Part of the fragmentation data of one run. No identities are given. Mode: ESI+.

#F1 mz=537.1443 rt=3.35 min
110.073/0.043 | 144.064/0.043 | 153.109/0.044 | 153.136/0.042 | 162.050/0.041 | 185.058/0.051 | 196.002/0.044 | 205.018/0.384 | 205.054/0.043 | 206.021/0.096 | 223.028/0.674 | 224.032/0.113 | 225.029/0.061 | 241.039/1.000 | 242.041/0.101 | 264.003/0.042 | 302.152/0.044 | 331.130/0.045 | 371.082/0.512 | 372.079/0.073 | 373.082/0.053 | 389.095/0.067

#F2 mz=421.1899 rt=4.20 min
81.034/0.106 | 97.015/0.136 | 120.085/0.118 | 167.085/0.122 | 189.023/0.643 | 190.027/0.194 | 191.115/0.122 | 207.033/1.000 | 208.040/0.190 | 225.043/0.897 | 226.044/0.106 | 227.082/0.127 | 234.070/0.122 | 248.062/0.115 | 253.094/0.120 | 266.100/0.115 | 296.697/0.124 | 307.006/0.115 | 323.111/0.235 | 323.187/0.113 | 331.082/0.108 | 379.196/0.111

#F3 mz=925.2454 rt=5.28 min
65.066/0.084 | 173.053/0.103 | 187.111/0.080 | 263.061/0.125 | 308.004/0.097 | 462.990/0.109 | 491.104/0.117 | 528.024/0.086 | 579.122/0.096 | 670.853/0.090 | 696.225/0.131 | 711.858/0.088 | 730.988/0.086 | 736.804/0.092 | 793.536/0.105 | 811.857/0.113 | 816.906/0.103 | 821.452/0.103 | 830.324/0.099 | 922.010/1.000 | 922.128/0.175 | 923.036/0.407

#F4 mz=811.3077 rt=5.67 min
138.054/0.049 | 149.092/0.049 | 247.075/0.056 | 256.009/0.054 | 301.038/0.048 | 306.275/0.047 | 361.127/0.063 | 394.176/0.055 | 395.017/0.056 | 409.054/0.050 | 425.137/1.000 | 426.141/0.272 | 427.135/0.137 | 427.197/0.056 | 428.127/0.046 | 542.016/0.055 | 545.232/0.054 | 576.011/0.053 | 592.971/0.047 | 604.181/0.049 | 647.985/0.047 | 690.848/0.047

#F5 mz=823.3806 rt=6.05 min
80.950/0.082 | 145.006/0.107 | 184.068/0.079 | 233.046/0.107 | 310.236/0.096 | 311.010/0.077 | 312.253/0.096 | 375.936/0.096 | 437.194/1.000 | 437.997/0.083 | 438.063/0.085 | 438.195/0.356 | 455.207/0.079 | 479.172/0.082 | 486.274/0.082 | 526.900/0.083 | 604.361/0.098 | 650.917/0.080 | 669.447/0.103 | 679.011/0.096 | 807.065/0.093 | 807.115/0.088

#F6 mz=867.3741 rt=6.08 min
147.052/0.045 | 168.037/0.036 | 264.132/0.045 | 282.183/0.041 | 381.973/0.041 | 393.309/0.052 | 395.261/0.040 | 437.191/0.165 | 438.188/0.061 | 439.199/0.066 | 450.841/0.036 | 453.167/1.000 | 453.246/0.071 | 454.172/0.341 | 455.170/0.091 | 455.228/0.039 | 504.252/0.040 | 578.996/0.045 | 605.548/0.037 | 707.424/0.044 | 808.585/0.048 | 827.414/0.035

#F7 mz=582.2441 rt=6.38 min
123.124/0.130 | 133.080/0.094 | 166.098/0.151 | 167.042/0.094 | 167.986/0.096 | 188.940/0.096 | 206.044/0.107 | 240.766/0.107 | 297.163/0.094 | 298.893/0.100 | 348.832/0.105 | 369.295/0.098 | 395.234/0.121 | 415.070/0.112 | 417.975/0.105 | 424.823/0.130 | 437.194/1.000 | 437.261/0.101 | 438.195/0.157 | 470.035/0.096 | 495.187/0.107 | 565.166/0.105

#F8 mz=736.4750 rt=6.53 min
97.062/0.110 | 104.114/0.101 | 122.941/0.129 | 146.999/0.120 | 153.126/0.116 | 184.073/0.596 | 264.258/0.118 | 272.172/0.112 | 322.268/0.106 | 338.210/0.110 | 437.194/1.000 | 438.196/0.139 | 475.216/0.099 | 503.297/0.095 | 539.634/0.095 | 567.336/0.097 | 570.903/0.131 | 573.104/0.102 | 575.038/0.116 | 591.886/0.099 | 597.485/0.101 | 657.012/0.095

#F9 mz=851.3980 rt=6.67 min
103.121/0.084 | 120.087/0.120 | 175.135/0.103 | 199.137/0.095 | 233.195/0.081 | 244.164/0.087 | 258.109/0.087 | 258.163/0.082 | 333.230/0.093 | 435.201/0.081 | 437.189/1.000 | 438.193/0.183 | 439.208/0.122 | 519.315/0.081 | 546.266/0.093 | 571.757/0.081 | 584.144/0.109 | 653.195/0.087 | 659.143/0.096 | 667.606/0.087 | 684.960/0.087 | 809.081/0.082

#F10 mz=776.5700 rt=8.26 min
181.201/0.113 | 183.930/0.090 | 184.074/1.000 | 185.078/0.184 | 201.162/0.098 | 203.104/0.091 | 252.266/0.090 | 264.265/0.091 | 307.313/0.090 | 352.308/0.100 | 360.266/0.090 | 447.711/0.130 | 473.563/0.106 | 497.477/0.096 | 508.537/0.091 | 536.425/0.096 | 639.560/0.095 | 758.521/0.091 | 758.563/0.105 | 762.453/0.093 | 774.570/0.122 | 776.572/0.186

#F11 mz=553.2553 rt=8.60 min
91.054/0.078 | 97.103/0.057 | 119.089/0.084 | 120.089/0.068 | 123.082/0.068 | 138.051/0.051 | 150.071/0.051 | 177.090/0.052 | 190.929/0.055 | 264.138/0.054 | 335.325/0.090 | 338.197/0.056 | 380.281/0.064 | 405.186/0.077 | 419.185/0.108 | 488.358/0.053 | 534.028/0.053 | 534.575/0.057 | 537.691/0.052 | 548.266/0.054 | 551.620/0.064 | 553.255/1.000

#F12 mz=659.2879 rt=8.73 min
130.097/0.067 | 142.032/0.063 | 147.120/0.106 | 151.047/0.079 | 164.014/0.102 | 204.089/0.075 | 226.036/0.061 | 233.032/0.076 | 238.194/0.061 | 260.886/0.075 | 376.219/0.063 | 407.267/0.062 | 527.193/0.135 | 553.362/0.063 | 581.233/0.067 | 582.241/0.094 | 583.248/0.067 | 583.310/0.077 | 598.395/0.073 | 639.311/0.067 | 657.360/0.067 | 659.287/1.000

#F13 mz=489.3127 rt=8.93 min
95.084/0.077 | 101.072/0.170 | 102.072/0.060 | 107.045/0.070 | 121.100/0.094 | 122.025/0.071 | 139.114/0.093 | 142.945/0.067 | 185.055/0.059 | 187.097/0.071 | 201.050/0.075 | 210.181/0.067 | 259.167/0.060 | 264.274/0.066 | 267.158/0.061 | 299.236/0.070 | 313.269/0.060 | 363.169/0.076 | 369.346/0.141 | 376.345/0.066 | 429.279/0.059 | 489.311/1.000

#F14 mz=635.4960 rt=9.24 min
106.050/0.105 | 118.083/0.099 | 126.102/0.089 | 138.058/0.111 | 152.068/0.091 | 175.146/0.097 | 184.078/0.085 | 191.163/0.079 | 203.107/0.097 | 221.180/0.163 | 228.745/0.120 | 249.169/0.080 | 250.178/1.000 | 251.179/0.259 | 252.185/0.129 | 265.190/0.103 | 271.059/0.083 | 327.361/0.092 | 342.324/0.079 | 416.205/0.109 | 455.386/0.100 | 632.564/0.099

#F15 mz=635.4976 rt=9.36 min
101.071/0.119 | 109.100/0.116 | 125.084/0.134 | 139.114/0.125 | 173.178/0.147 | 174.077/0.156 | 206.158/0.116 | 249.157/0.119 | 250.179/1.000 | 250.260/0.134 | 251.184/0.152 | 260.103/0.141 | 264.265/0.178 | 264.294/0.130 | 265.178/0.125 | 276.188/0.160 | 380.394/0.134 | 415.338/0.119 | 491.408/0.123 | 523.604/0.138 | 633.338/0.132 | 633.453/0.123

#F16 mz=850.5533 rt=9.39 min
133.089/0.155 | 146.983/0.132 | 184.075/1.000 | 185.076/0.343 | 186.077/0.106 | 197.137/0.121 | 221.131/0.114 | 227.098/0.116 | 309.177/0.100 | 477.339/0.102 | 505.346/0.104 | 517.435/0.099 | 542.229/0.111 | 577.506/0.102 | 662.600/0.111 | 681.491/0.106 | 685.363/0.144 | 723.500/0.153 | 724.504/0.141 | 760.606/0.120 | 782.577/0.224 | 783.570/0.248

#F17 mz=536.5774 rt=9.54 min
93.071/0.054 | 102.090/0.045 | 150.079/0.053 | 212.237/0.047 | 257.280/0.047 | 260.094/0.042 | 264.274/0.058 | 266.282/0.044 | 284.296/0.147 | 284.345/0.052 | 285.301/0.094 | 324.308/0.055 | 354.368/0.042 | 383.044/0.050 | 383.409/0.050 | 388.902/0.046 | 425.401/0.045 | 450.277/0.050 | 492.553/0.074 | 495.206/0.048 | 504.588/0.043 | 536.578/1.000

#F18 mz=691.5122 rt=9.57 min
96.087/0.184 | 132.100/0.178 | 155.103/0.175 | 184.074/1.000 | 184.119/0.181 | 185.074/0.178 | 236.948/0.175 | 264.269/0.175 | 269.236/0.221 | 284.248/0.175 | 295.108/0.187 | 341.303/0.181 | 548.429/0.230 | 548.473/0.184 | 550.534/0.307 | 551.507/0.175 | 552.510/0.212 | 605.697/0.175 | 627.609/0.181 | 643.490/0.175 | 689.498/0.322 | 691.514/0.945

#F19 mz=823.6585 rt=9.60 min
124.999/0.094 | 173.139/0.079 | 184.005/0.089 | 184.074/1.000 | 185.079/0.242 | 305.980/0.154 | 307.021/0.088 | 395.321/0.083 | 423.324/0.999 | 424.325/0.245 | 425.330/0.136 | 425.368/0.083 | 441.334/0.160 | 442.337/0.156 | 492.167/0.087 | 536.583/0.084 | 640.511/0.094 | 640.586/0.082 | 761.557/0.082 | 767.507/0.092 | 820.649/0.120 | 823.648/0.105

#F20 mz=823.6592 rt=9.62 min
97.099/0.175 | 184.072/1.000 | 246.868/0.158 | 305.983/0.277 | 423.323/0.894 | 424.325/0.314 | 441.341/0.351 | 617.580/0.168 | 639.497/0.682 | 640.504/0.459 | 641.509/0.266 | 641.591/0.231 | 642.544/0.220 | 756.545/0.173 | 762.503/0.166 | 763.483/0.574 | 764.490/0.378 | 764.583/0.166 | 765.501/0.551 | 765.589/0.218 | 766.509/0.160 | 820.602/0.212

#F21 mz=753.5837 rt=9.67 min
86.094/0.108 | 146.981/0.199 | 164.006/0.091 | 184.074/1.000 | 185.080/0.093 | 244.158/0.078 | 330.280/0.078 | 361.271/0.162 | 573.478/0.136 | 611.536/0.101 | 612.542/0.142 | 613.505/0.098 | 693.442/0.131 | 694.510/0.172 | 695.458/0.278 | 696.460/0.107 | 696.501/0.106 | 697.478/0.290 | 697.576/0.096 | 708.494/0.094 | 725.553/0.078 | 753.582/0.221

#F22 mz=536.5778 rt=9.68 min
64.898/0.046 | 130.084/0.065 | 191.991/0.050 | 213.847/0.047 | 270.313/0.045 | 282.281/0.050 | 283.280/0.062 | 284.298/0.144 | 310.261/0.052 | 325.188/0.048 | 340.294/0.051 | 340.356/0.048 | 380.398/0.048 | 406.405/0.047 | 424.794/0.057 | 491.466/0.051 | 494.542/0.074 | 496.245/0.048 | 520.582/0.063 | 534.503/0.054 | 534.598/0.048 | 536.576/1.000

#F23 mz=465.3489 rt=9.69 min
105.072/0.258 | 127.075/0.231 | 144.079/0.337 | 152.014/0.299 | 161.129/0.258 | 173.045/0.265 | 174.996/0.224 | 182.076/0.239 | 185.045/0.224 | 212.097/0.250 | 242.285/0.360 | 320.154/0.224 | 377.296/1.000 | 378.293/0.348 | 378.389/0.239 | 394.352/0.337 | 405.132/0.227 | 405.288/0.917 | 406.305/0.352 | 407.155/0.231 | 423.304/0.277 | 465.355/0.337

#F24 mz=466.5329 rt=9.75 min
87.100/0.137 | 124.997/0.107 | 133.089/0.213 | 136.120/0.106 | 140.984/0.131 | 167.108/0.115 | 168.099/0.093 | 177.116/0.093 | 184.072/0.119 | 192.098/0.131 | 243.286/0.111 | 256.308/0.104 | 264.268/0.111 | 288.736/0.113 | 307.250/0.100 | 313.079/0.117 | 377.297/0.187 | 378.303/0.100 | 405.283/0.094 | 408.359/0.091 | 464.426/0.281 | 466.535/1.000

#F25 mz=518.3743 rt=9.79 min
124.052/0.141 | 125.075/0.152 | 140.112/0.160 | 220.204/0.186 | 249.071/0.181 | 270.316/0.234 | 305.130/0.292 | 328.253/0.170 | 361.190/1.000 | 362.195/0.223 | 362.250/0.181 | 362.276/0.170 | 370.353/0.149 | 377.306/0.202 | 386.740/0.138 | 401.136/0.149 | 417.251/0.468 | 473.314/0.205 | 477.366/0.138 | 515.526/0.229 | 516.363/0.154 | 516.515/0.160

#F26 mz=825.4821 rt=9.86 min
86.096/0.109 | 155.033/0.122 | 155.918/0.099 | 184.074/0.826 | 193.033/0.119 | 206.058/0.144 | 231.096/0.104 | 264.268/0.152 | 288.982/0.114 | 303.988/0.248 | 305.982/1.000 | 306.977/0.217 | 307.981/0.202 | 415.155/0.101 | 542.498/0.099 | 643.434/0.116 | 649.470/0.116 | 666.465/0.142 | 707.536/0.129 | 822.606/0.132 | 823.613/0.137 | 825.493/0.228

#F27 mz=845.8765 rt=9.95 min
133.087/0.349 | 149.130/0.147 | 174.147/0.111 | 184.073/0.893 | 217.047/0.124 | 266.259/0.120 | 341.313/0.134 | 461.335/0.113 | 508.545/1.000 | 509.551/0.908 | 510.550/0.277 | 511.563/0.116 | 654.558/0.111 | 721.483/0.132 | 723.475/0.113 | 726.563/0.116 | 781.549/0.143 | 782.561/0.151 | 783.587/0.116 | 841.644/0.130 | 842.626/0.134 | 843.670/0.191

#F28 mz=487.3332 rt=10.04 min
95.082/0.308 | 107.085/0.289 | 109.099/0.308 | 147.045/0.264 | 149.065/0.231 | 263.084/0.548 | 298.271/0.264 | 319.147/0.697 | 361.187/0.327 | 368.355/0.240 | 375.209/1.000 | 390.321/0.245 | 405.307/0.255 | 409.794/0.240 | 463.828/0.255 | 472.369/0.389 | 481.364/0.240 | 481.586/0.298 | 482.522/0.418 | 485.361/0.240 | 485.409/0.312 | 487.332/0.793

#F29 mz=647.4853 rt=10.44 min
95.086/0.163 | 110.103/0.100 | 111.050/0.100 | 117.068/0.138 | 120.086/0.125 | 125.081/0.119 | 221.232/0.100 | 239.236/0.115 | 264.270/0.130 | 282.282/0.119 | 335.224/0.216 | 375.702/0.102 | 489.361/0.113 | 533.607/0.111 | 537.356/0.103 | 557.452/0.103 | 575.401/0.115 | 644.532/0.123 | 644.602/0.151 | 645.466/0.140 | 645.595/0.103 | 647.487/1.000

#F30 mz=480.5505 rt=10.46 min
77.040/0.141 | 97.097/0.120 | 111.117/0.166 | 130.127/0.139 | 142.046/0.157 | 153.084/0.155 | 173.103/0.143 | 210.909/0.143 | 218.079/0.139 | 242.283/0.152 | 254.283/0.314 | 256.264/0.123 | 279.070/0.120 | 322.355/0.164 | 324.267/0.180 | 326.306/0.148 | 338.368/0.148 | 357.089/0.143 | 393.391/0.127 | 405.332/0.123 | 464.522/0.205 | 480.553/1.000

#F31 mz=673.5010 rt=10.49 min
95.086/0.131 | 121.066/0.150 | 122.070/0.148 | 124.116/0.134 | 135.124/0.174 | 155.098/0.129 | 158.964/0.148 | 166.098/0.127 | 198.978/0.139 | 239.236/0.268 | 241.201/0.164 | 286.313/0.157 | 311.259/0.131 | 351.250/0.141 | 391.206/0.136 | 494.560/0.171 | 523.589/0.134 | 549.325/0.134 | 554.513/0.129 | 671.480/0.195 | 671.565/0.174 | 673.504/1.000

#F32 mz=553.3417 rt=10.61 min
137.135/0.101 | 176.110/0.111 | 226.176/0.094 | 230.094/0.097 | 244.851/0.094 | 264.261/0.104 | 269.206/0.102 | 283.316/0.101 | 309.115/0.101 | 381.324/0.116 | 411.449/0.114 | 441.216/0.394 | 444.234/0.109 | 497.276/1.000 | 498.283/0.234 | 499.273/0.251 | 509.557/0.125 | 532.541/0.096 | 534.580/0.101 | 550.629/0.679 | 551.500/0.154 | 551.630/0.290

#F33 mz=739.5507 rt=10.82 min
97.101/0.463 | 120.971/0.219 | 131.010/0.223 | 148.011/0.283 | 164.010/0.378 | 184.074/0.749 | 185.074/0.453 | 230.142/0.216 | 342.364/0.223 | 400.754/0.286 | 441.236/0.216 | 457.224/0.230 | 573.504/0.223 | 577.522/0.417 | 578.513/0.226 | 597.487/0.244 | 599.495/0.481 | 600.505/0.491 | 615.493/0.442 | 627.533/0.230 | 737.494/0.223 | 739.551/1.000

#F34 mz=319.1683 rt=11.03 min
91.052/0.108 | 97.053/0.138 | 98.107/0.114 | 109.086/0.101 | 126.093/0.130 | 137.066/0.114 | 154.122/0.121 | 175.039/0.108 | 194.127/0.143 | 211.098/0.171 | 212.104/0.116 | 213.115/0.235 | 214.125/0.114 | 216.098/0.154 | 250.100/0.125 | 261.128/0.116 | 272.118/0.134 | 279.141/0.158 | 295.109/0.119 | 301.087/0.138 | 302.286/0.105 | 319.170/1.000

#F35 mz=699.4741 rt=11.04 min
97.064/0.095 | 120.968/0.110 | 132.126/0.135 | 146.093/0.092 | 160.026/0.096 | 184.074/1.000 | 184.102/0.224 | 214.159/0.116 | 244.132/0.089 | 261.218/0.111 | 264.272/0.345 | 279.277/0.098 | 282.278/0.098 | 337.281/0.104 | 370.359/0.105 | 411.375/0.092 | 421.900/0.092 | 486.860/0.111 | 504.500/0.114 | 568.377/0.105 | 600.515/0.110 | 641.523/0.179

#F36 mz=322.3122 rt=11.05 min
97.051/0.100 | 98.059/0.106 | 110.060/0.164 | 120.077/0.070 | 124.074/0.087 | 138.096/0.107 | 140.113/0.087 | 146.064/0.098 | 159.082/0.075 | 179.139/0.073 | 208.096/0.080 | 208.173/0.132 | 222.171/0.092 | 238.091/0.083 | 250.248/0.070 | 257.179/0.090 | 267.176/0.084 | 275.968/0.083 | 277.141/0.083 | 313.246/0.073 | 320.165/0.075 | 322.311/1.000

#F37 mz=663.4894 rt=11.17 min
97.103/0.165 | 115.087/0.137 | 120.969/0.160 | 133.086/0.130 | 195.132/0.126 | 252.263/0.121 | 264.269/0.281 | 265.279/0.128 | 278.282/0.133 | 283.269/0.201 | 299.260/0.119 | 307.260/0.130 | 311.293/0.217 | 421.261/0.302 | 422.341/0.156 | 491.446/0.124 | 495.255/0.128 | 576.459/0.119 | 659.530/0.169 | 660.602/0.119 | 661.540/0.181 | 663.494/1.000

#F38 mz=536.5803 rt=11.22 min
214.813/0.139 | 226.999/0.121 | 252.984/0.123 | 264.265/0.173 | 270.317/0.198 | 282.280/0.669 | 282.318/0.133 | 283.289/0.171 | 283.327/0.135 | 284.297/0.308 | 295.908/0.164 | 299.311/0.279 | 312.331/0.131 | 313.337/0.125 | 322.342/0.131 | 382.351/0.121 | 413.307/0.127 | 492.551/0.220 | 518.575/0.160 | 522.308/0.143 | 533.442/0.116 | 536.578/1.000

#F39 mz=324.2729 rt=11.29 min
98.006/0.061 | 99.014/0.178 | 100.020/0.094 | 101.029/0.068 | 112.023/0.140 | 113.022/0.065 | 126.035/0.082 | 127.046/0.072 | 128.054/0.065 | 142.087/0.084 | 161.099/0.071 | 164.865/0.079 | 170.077/0.063 | 174.227/0.081 | 182.104/0.107 | 191.950/0.085 | 210.160/0.087 | 245.998/0.077 | 280.161/0.070 | 281.207/0.100 | 288.146/0.066 | 324.273/1.000

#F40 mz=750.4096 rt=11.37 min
184.080/0.179 | 198.976/0.109 | 213.168/0.109 | 217.007/0.115 | 251.098/0.189 | 264.263/0.113 | 320.151/0.137 | 351.076/0.115 | 376.980/0.126 | 411.113/0.107 | 522.600/0.115 | 606.553/0.133 | 619.525/0.107 | 695.336/0.124 | 707.291/0.139 | 709.384/1.000 | 710.387/0.658 | 711.382/0.772 | 712.386/0.423 | 713.388/0.152 | 747.604/0.141 | 748.514/0.141

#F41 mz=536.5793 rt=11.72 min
96.897/0.188 | 97.892/0.242 | 105.068/0.219 | 136.001/0.205 | 162.826/0.263 | 168.997/0.209 | 252.224/0.199 | 253.274/0.222 | 254.286/0.313 | 262.254/0.303 | 264.272/0.219 | 272.975/0.199 | 281.055/0.209 | 282.281/0.744 | 282.317/0.592 | 282.346/0.199 | 283.285/0.215 | 284.288/0.279 | 299.301/0.333 | 419.279/0.209 | 521.607/0.205 | 536.575/1.000

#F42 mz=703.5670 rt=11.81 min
104.114/0.073 | 123.090/0.065 | 155.017/0.089 | 169.097/0.075 | 184.072/1.000 | 190.170/0.080 | 210.111/0.076 | 226.953/0.071 | 246.985/0.065 | 289.257/0.076 | 311.008/0.065 | 339.288/0.065 | 364.259/0.066 | 419.884/0.073 | 561.430/0.069 | 571.440/0.092 | 578.498/0.072 | 587.434/0.121 | 633.494/0.130 | 637.476/0.090 | 701.521/0.078 | 703.561/0.113

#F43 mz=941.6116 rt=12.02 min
248.975/0.098 | 307.093/0.110 | 307.731/0.141 | 313.283/0.106 | 321.161/0.120 | 325.102/0.122 | 340.296/0.170 | 443.000/0.137 | 577.529/0.139 | 578.532/0.141 | 621.418/0.113 | 629.487/0.122 | 659.206/0.149 | 685.378/0.091 | 685.451/0.096 | 742.562/0.106 | 812.536/0.134 | 904.741/0.137 | 938.644/0.106 | 939.668/0.094 | 939.759/0.249 | 941.623/1.000

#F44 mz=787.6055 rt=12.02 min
87.045/0.093 | 111.963/0.074 | 124.087/0.069 | 126.864/0.074 | 150.140/0.083 | 154.178/0.096 | 173.100/0.100 | 181.121/0.115 | 184.072/1.000 | 203.028/0.080 | 315.271/0.073 | 361.059/0.070 | 543.099/0.083 | 601.528/0.086 | 628.669/0.077 | 641.549/0.069 | 648.506/0.072 | 784.609/0.082 | 785.578/0.106 | 785.630/0.114 | 785.688/0.082 | 787.603/0.326

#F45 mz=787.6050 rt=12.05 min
109.099/0.114 | 146.985/0.101 | 157.943/0.102 | 158.966/0.106 | 161.134/0.080 | 181.021/0.082 | 184.073/1.000 | 185.973/0.080 | 193.049/0.086 | 207.123/0.096 | 242.053/0.093 | 439.208/0.080 | 456.004/0.087 | 500.304/0.085 | 604.536/0.087 | 627.537/0.124 | 629.465/0.083 | 647.573/0.092 | 784.521/0.085 | 784.685/0.095 | 785.599/0.160 | 787.610/0.318

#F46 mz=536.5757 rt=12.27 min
88.073/0.294 | 107.969/0.462 | 133.094/0.305 | 162.054/0.315 | 162.999/0.350 | 177.069/0.299 | 181.166/0.315 | 212.236/0.497 | 229.097/0.416 | 235.206/0.350 | 254.276/0.310 | 264.273/0.365 | 281.292/0.330 | 282.279/1.000 | 282.319/0.680 | 283.282/0.355 | 293.164/0.462 | 362.288/0.340 | 375.786/0.330 | 406.357/0.325 | 492.551/0.391 | 532.340/0.325

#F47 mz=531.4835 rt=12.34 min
87.976/0.136 | 90.977/0.115 | 135.000/0.127 | 147.086/0.152 | 158.971/0.129 | 161.015/0.141 | 162.052/0.224 | 184.202/0.120 | 190.023/0.152 | 247.971/0.120 | 257.116/0.132 | 268.964/0.106 | 294.891/0.111 | 305.169/0.134 | 369.110/0.125 | 383.953/0.120 | 422.473/0.109 | 424.293/0.141 | 489.201/0.111 | 506.852/0.115 | 509.747/0.136 | 531.484/1.000

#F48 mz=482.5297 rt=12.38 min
85.103/0.150 | 131.083/0.156 | 132.100/0.104 | 145.033/0.110 | 228.244/0.125 | 228.274/0.127 | 229.269/0.106 | 242.277/0.112 | 254.282/0.400 | 256.264/0.246 | 258.280/0.285 | 270.310/0.106 | 282.319/0.127 | 296.321/0.135 | 336.852/0.102 | 393.021/0.146 | 415.266/0.112 | 436.485/0.102 | 464.522/0.213 | 479.252/0.104 | 480.550/0.790 | 482.533/1.000

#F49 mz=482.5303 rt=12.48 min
56.979/0.071 | 87.975/0.110 | 184.130/0.090 | 188.141/0.082 | 212.240/0.100 | 231.215/0.096 | 231.257/0.077 | 242.287/0.096 | 254.291/0.138 | 255.286/0.140 | 258.280/0.115 | 270.316/0.081 | 275.704/0.075 | 276.949/0.077 | 290.086/0.088 | 296.979/0.073 | 343.168/0.082 | 464.522/0.163 | 465.518/0.199 | 467.184/0.096 | 480.552/1.000 | 482.530/0.745

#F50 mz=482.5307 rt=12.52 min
175.049/0.073 | 206.027/0.076 | 206.256/0.093 | 212.239/0.087 | 213.015/0.091 | 227.251/0.111 | 241.269/0.090 | 242.286/0.165 | 254.057/0.091 | 254.284/0.177 | 255.287/0.101 | 256.304/0.076 | 313.203/0.084 | 339.179/0.097 | 349.033/0.096 | 358.146/0.087 | 436.406/0.079 | 454.789/0.079 | 473.222/0.089 | 479.761/0.128 | 480.551/0.976 | 482.530/1.000

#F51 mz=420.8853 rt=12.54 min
90.977/0.772 | 113.060/0.843 | 132.101/0.729 | 138.978/0.815 | 149.024/0.886 | 159.032/0.843 | 160.036/0.857 | 167.016/0.843 | 195.011/0.914 | 208.902/0.972 | 238.766/0.743 | 240.939/0.800 | 259.133/0.886 | 269.200/1.000 | 298.022/0.857 | 303.163/0.772 | 361.179/0.815 | 363.265/0.757 | 380.042/0.815 | 380.212/0.857 | 418.191/0.729 | 419.229/0.857

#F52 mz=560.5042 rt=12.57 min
107.083/0.070 | 134.018/0.072 | 176.060/0.066 | 205.121/0.085 | 216.952/0.064 | 219.085/0.079 | 227.198/0.073 | 233.184/0.071 | 236.893/0.079 | 253.105/0.073 | 279.283/0.067 | 284.311/0.066 | 292.132/0.082 | 312.290/0.082 | 319.881/0.078 | 346.898/0.067 | 515.458/0.077 | 535.673/0.079 | 557.365/0.066 | 557.585/0.078 | 557.679/0.064 | 560.507/1.000

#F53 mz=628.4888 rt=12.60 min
95.085/0.067 | 103.071/0.064 | 109.104/0.075 | 158.966/0.069 | 213.149/0.060 | 216.915/0.066 | 257.248/0.065 | 264.271/0.097 | 294.885/0.068 | 297.321/0.063 | 313.274/0.099 | 337.283/0.064 | 346.249/0.066 | 363.280/0.064 | 545.004/0.066 | 560.500/1.000 | 560.575/0.127 | 560.622/0.068 | 561.506/0.452 | 562.506/0.101 | 624.628/0.064 | 625.473/0.063

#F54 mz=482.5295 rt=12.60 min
85.099/0.187 | 133.085/0.091 | 142.039/0.108 | 163.032/0.086 | 176.068/0.095 | 207.107/0.066 | 210.225/0.074 | 212.036/0.064 | 226.263/0.066 | 227.255/0.087 | 240.267/0.071 | 258.277/0.092 | 282.315/0.187 | 296.324/0.075 | 297.150/0.076 | 297.331/0.076 | 339.139/0.091 | 366.233/0.067 | 438.335/0.064 | 464.522/0.104 | 480.550/1.000 | 482.529/0.604

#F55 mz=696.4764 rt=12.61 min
124.828/0.063 | 156.137/0.107 | 159.024/0.058 | 161.104/0.061 | 162.011/0.060 | 223.211/0.059 | 226.954/0.058 | 311.286/0.113 | 357.183/0.060 | 439.217/0.064 | 560.499/1.000 | 560.599/0.063 | 561.504/0.361 | 562.433/0.059 | 562.504/0.079 | 562.555/0.061 | 597.476/0.063 | 600.775/0.069 | 601.501/0.059 | 631.643/0.064 | 648.511/0.066 | 657.563/0.063

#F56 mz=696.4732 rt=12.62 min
130.052/0.042 | 139.071/0.058 | 147.050/0.068 | 147.117/0.046 | 158.969/0.044 | 195.068/0.048 | 207.172/0.049 | 311.304/0.060 | 413.294/0.046 | 477.289/0.042 | 514.435/0.043 | 542.486/0.050 | 559.249/0.043 | 560.501/1.000 | 560.606/0.048 | 561.014/0.047 | 561.502/0.568 | 562.501/0.161 | 563.516/0.059 | 565.740/0.046 | 641.534/0.043 | 694.622/0.101

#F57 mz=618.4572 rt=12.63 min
176.065/0.142 | 211.134/0.103 | 213.195/0.125 | 260.138/0.131 | 266.849/0.103 | 283.269/0.129 | 304.271/0.118 | 335.764/0.135 | 339.336/0.153 | 359.089/0.131 | 376.171/0.103 | 397.207/0.123 | 415.029/0.103 | 481.372/0.105 | 519.311/0.099 | 559.522/0.097 | 560.105/0.144 | 560.500/1.000 | 561.504/0.340 | 615.570/0.228 | 615.623/0.095 | 616.595/0.138

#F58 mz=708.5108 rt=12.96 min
76.937/0.121 | 195.108/0.101 | 317.963/0.103 | 323.299/0.103 | 439.209/0.101 | 495.269/0.551 | 496.272/0.161 | 549.493/0.103 | 551.334/0.714 | 551.398/0.123 | 552.328/0.256 | 607.394/0.898 | 608.176/0.106 | 608.399/0.271 | 608.502/0.100 | 609.399/0.262 | 663.449/1.000 | 664.453/0.766 | 665.473/0.221 | 704.574/0.111 | 705.345/0.100 | 708.520/0.113

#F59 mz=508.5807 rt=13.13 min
107.087/0.079 | 133.087/0.071 | 135.004/0.075 | 163.000/0.102 | 171.803/0.059 | 176.087/0.074 | 189.072/0.067 | 254.287/0.107 | 255.946/0.095 | 256.264/0.147 | 256.312/0.074 | 257.268/0.067 | 283.317/0.072 | 284.299/0.080 | 352.361/0.067 | 361.816/0.070 | 368.772/0.072 | 407.192/0.068 | 442.449/0.075 | 464.995/0.066 | 477.939/0.062 | 508.580/1.000

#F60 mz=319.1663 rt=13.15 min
74.013/0.113 | 82.945/0.119 | 107.056/0.124 | 123.088/0.106 | 161.078/0.122 | 173.086/0.137 | 184.885/0.144 | 198.092/0.106 | 200.079/0.108 | 205.134/0.142 | 207.089/0.106 | 212.102/0.124 | 213.113/0.631 | 214.123/0.131 | 237.114/0.162 | 238.108/0.239 | 239.084/0.133 | 239.124/0.320 | 261.118/0.155 | 278.141/0.241 | 279.132/0.131 | 319.166/1.000

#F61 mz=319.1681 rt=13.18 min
90.976/0.092 | 91.981/0.110 | 132.082/0.092 | 137.112/0.108 | 173.226/0.108 | 197.095/0.097 | 201.112/0.103 | 212.106/0.106 | 213.112/0.515 | 214.120/0.094 | 235.097/0.162 | 237.112/0.170 | 237.159/0.141 | 238.100/0.108 | 261.108/0.158 | 263.108/0.117 | 265.116/0.094 | 277.150/0.104 | 278.137/0.151 | 279.150/0.108 | 309.306/0.108 | 319.168/1.000

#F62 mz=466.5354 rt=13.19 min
130.097/0.146 | 130.147/0.111 | 138.903/0.103 | 184.887/0.119 | 214.263/0.089 | 228.208/0.119 | 242.296/0.089 | 251.150/0.141 | 255.164/0.091 | 266.136/0.093 | 325.221/0.147 | 335.081/0.099 | 338.342/0.137 | 346.175/0.146 | 367.102/0.095 | 374.201/0.125 | 380.204/0.091 | 385.178/0.129 | 408.219/0.101 | 464.321/0.129 | 464.415/0.129 | 466.535/1.000

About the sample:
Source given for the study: Homo sapiens
Acquired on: maXis
Preparation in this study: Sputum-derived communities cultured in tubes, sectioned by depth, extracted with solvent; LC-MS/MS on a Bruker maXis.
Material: sputum culture section
Data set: 3D WinCF Tubes
